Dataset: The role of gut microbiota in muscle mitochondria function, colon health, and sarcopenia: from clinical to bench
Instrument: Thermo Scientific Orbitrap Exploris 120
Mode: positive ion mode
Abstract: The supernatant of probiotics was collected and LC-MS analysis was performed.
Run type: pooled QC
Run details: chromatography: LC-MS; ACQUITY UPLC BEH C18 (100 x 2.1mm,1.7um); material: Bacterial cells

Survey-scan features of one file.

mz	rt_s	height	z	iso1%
704.1	100	9.9e6	1	10
553.3	100	9.5e6	1	19
703.8	100	9.5e6	1	29
465.3	100	7.9e6	1	19
235.1	102	8.8e8	1	12
257.1	102	1.2e7	1	9
166.1	103	9.7e6	1	7
235.1	104	7.4e8	1	14
718.8	104	7.1e6	1	16
344.3	104	1.5e7	1	19
275.2	104	1.2e7	1	13
487.3	105	8.0e6	1	22
718.5	106	7.8e6	1	37
209.1	106	1.8e7	1	10
245.2	107	1.1e8	-	-
292.1	107	2.0e7	1	15
265.2	108	8.6e7	1	15
261.1	108	1.8e7	1	9
733.1	108	7.2e6	1	34
509.3	108	7.1e6	1	23
246.2	109	2.2e7	1	7
263.1	110	9.5e7	1	11
301.1	111	4.2e7	1	16
112.1	111	8.9e6	-	-
318.2	112	1.9e7	1	17
115.1	112	1.5e8	1	5
251.1	113	4.7e7	1	11
102.1	113	9.0e6	-	-
70.1	113	8.5e6	1	5
330.2	114	1.3e7	1	18
314.2	115	9.9e6	1	16
200.1	115	7.6e6	1	10
329.1	116	1.7e7	-	-
231.2	117	9.8e7	-	-
209.1	117	4.9e7	-	-
209.1	119	1.4e8	1	10
231.2	120	4.8e8	1	12
376.2	120	1.2e7	1	21
304.2	122	1.2e7	1	18
518.3	122	1.6e7	1	18
518.8	122	7.8e6	-	-
496.3	122	7.3e6	-	-
249.1	124	3.4e7	1	11
540.3	124	2.6e7	-	-
540.8	124	1.3e7	1	9
129.1	128	1.5e7	1	6
562.3	128	3.9e7	1	22
562.8	128	2.3e7	-	-
308.2	129	1.3e7	1	14
137.0	129	1.2e7	-	-
295.2	130	1.5e7	1	15
419.2	130	9.6e6	1	22
302.2	130	8.8e6	1	17
584.4	131	5.7e7	1	21
584.9	131	3.3e7	1	9
427.3	131	1.8e7	1	26
558.3	132	3.5e7	1	31
505.3	132	8.2e6	1	34
267.1	132	8.3e6	1	13
217.2	133	7.2e7	1	12
121.1	133	4.6e7	1	8
138.1	133	2.1e7	1	10
195.1	134	1.4e7	1	8
606.4	134	8.5e7	1	24
628.9	134	7.3e7	1	12
606.9	134	5.2e7	-	-
548.3	134	1.1e7	1	31
628.4	135	1.2e8	1	24
411.3	135	4.2e7	1	21
239.1	135	8.2e6	1	8
314.1	135	7.2e6	1	11
215.1	137	9.6e6	1	10
672.4	138	2.0e8	1	27
650.4	138	1.6e8	1	28
650.9	138	1.2e8	1	11
491.3	138	3.0e7	1	26
332.2	138	2.9e7	1	16
473.3	138	2.9e7	1	26
288.2	138	1.3e7	1	15
890.5	138	1.2e7	1	13
552.4	138	1.1e7	1	35
900.9	138	1.0e7	-	-
74.7	138	8.8e6	-	-
72.3	138	7.7e6	-	-
915.6	138	7.4e6	1	25
694.4	138	1.8e8	1	28
672.9	138	1.4e8	1	12
694.9	138	1.2e8	1	13
342.2	138	1.5e7	1	17
152.1	138	1.4e7	1	8
281.1	138	1.2e7	1	15
243.1	138	8.8e6	1	14
915.9	138	8.1e6	-	-
77.2	138	7.5e6	-	-
911.5	139	1.2e7	1	52
316.1	139	8.9e6	1	18
267.1	140	9.4e6	1	16
716.4	140	1.4e8	1	31
889.5	140	3.2e7	1	52
911.5	141	1.7e7	1	53
716.9	142	9.5e7	1	14
760.5	142	6.5e7	-	-
740.0	142	1.3e7	-	-
203.1	143	7.4e7	1	9
498.3	143	7.3e6	1	14
237.1	144	1.4e7	-	-
738.9	144	8.1e7	-	-
223.1	144	1.3e7	1	13
636.3	144	8.5e6	1	36
738.4	145	1.1e8	1	33
761.0	145	8.0e7	1	15
782.5	145	7.6e7	1	36
783.0	145	5.8e7	1	15
263.1	145	5.3e7	1	16
233.1	145	5.0e7	1	10
761.5	145	3.4e7	-	-
487.2	145	1.1e7	1	24
288.2	145	1.6e7	1	15
513.0	145	1.4e7	1	13
513.3	145	1.0e7	-	-
528.3	145	8.9e6	-	-
542.3	146	3.0e7	1	14
542.7	146	2.4e7	1	5
527.7	146	2.3e7	1	14
528.0	146	1.9e7	-	-
543.0	146	1.2e7	1	5
804.5	147	5.3e7	1	39
805.0	147	4.4e7	1	17
557.0	148	2.5e7	1	18
557.3	148	2.2e7	-	-
212.1	148	2.0e7	1	9
557.7	148	1.3e7	-	-
293.2	150	1.8e7	1	15
461.2	150	1.4e7	1	22
229.2	150	3.7e7	1	11
328.2	152	4.5e7	1	17
225.1	152	3.7e7	1	9
871.0	152	1.5e7	1	20
712.5	152	1.3e7	1	42
914.5	152	8.2e6	1	49
601.7	152	7.2e6	-	-
385.2	152	1.1e8	1	18
826.5	152	3.8e7	1	42
627.3	152	3.0e7	-	-
827.0	152	2.9e7	1	19
848.5	152	2.7e7	1	46
571.7	152	2.6e7	-	-
849.0	152	2.4e7	-	-
769.5	152	2.3e7	1	41
586.4	152	2.2e7	-	-
572.0	152	2.1e7	-	-
586.7	152	2.1e7	-	-
870.5	152	1.8e7	1	47
601.0	152	1.8e7	1	20
601.4	152	1.5e7	1	23
616.0	152	1.2e7	-	-
615.7	152	1.2e7	-	-
892.5	152	1.1e7	1	48
407.2	152	1.1e7	1	19
587.0	152	1.1e7	-	-
572.4	152	1.1e7	-	-
893.0	152	1.1e7	1	22
253.1	152	9.2e6	1	10
630.7	152	9.1e6	-	-
439.3	152	8.7e6	1	22
630.4	152	8.6e6	-	-
233.1	153	3.6e7	1	10
302.1	153	1.2e7	1	19
892.5	155	1.2e7	-	-
399.3	155	7.6e6	-	-
915.1	155	7.6e6	-	-
253.1	157	7.2e6	-	-
120.1	157	1.8e8	1	8
255.2	157	3.9e7	1	14
289.2	157	3.1e7	1	15
251.1	157	1.3e7	-	-
149.1	157	9.2e6	-	-
166.1	158	8.2e8	1	11
74.1	158	7.6e6	-	-
203.1	159	4.5e7	-	-
132.1	160	6.1e8	1	7
188.1	160	2.8e8	-	-
205.1	160	2.1e8	1	12
189.1	160	9.0e7	1	8
130.1	160	7.0e7	-	-
284.1	160	3.0e7	1	10
700.4	160	1.5e7	1	42
70.1	160	1.3e7	1	7
112.1	160	1.2e7	-	-
152.1	160	1.2e7	-	-
625.4	160	9.3e6	1	35
283.1	160	7.2e6	-	-
86.1	161	2.2e8	1	6
219.1	161	6.2e7	1	11
496.3	161	4.3e7	1	25
215.1	161	1.9e7	-	-
518.3	161	1.4e7	1	21
223.1	161	1.6e7	-	-
294.1	161	1.5e7	-	-
562.3	162	2.5e7	1	31
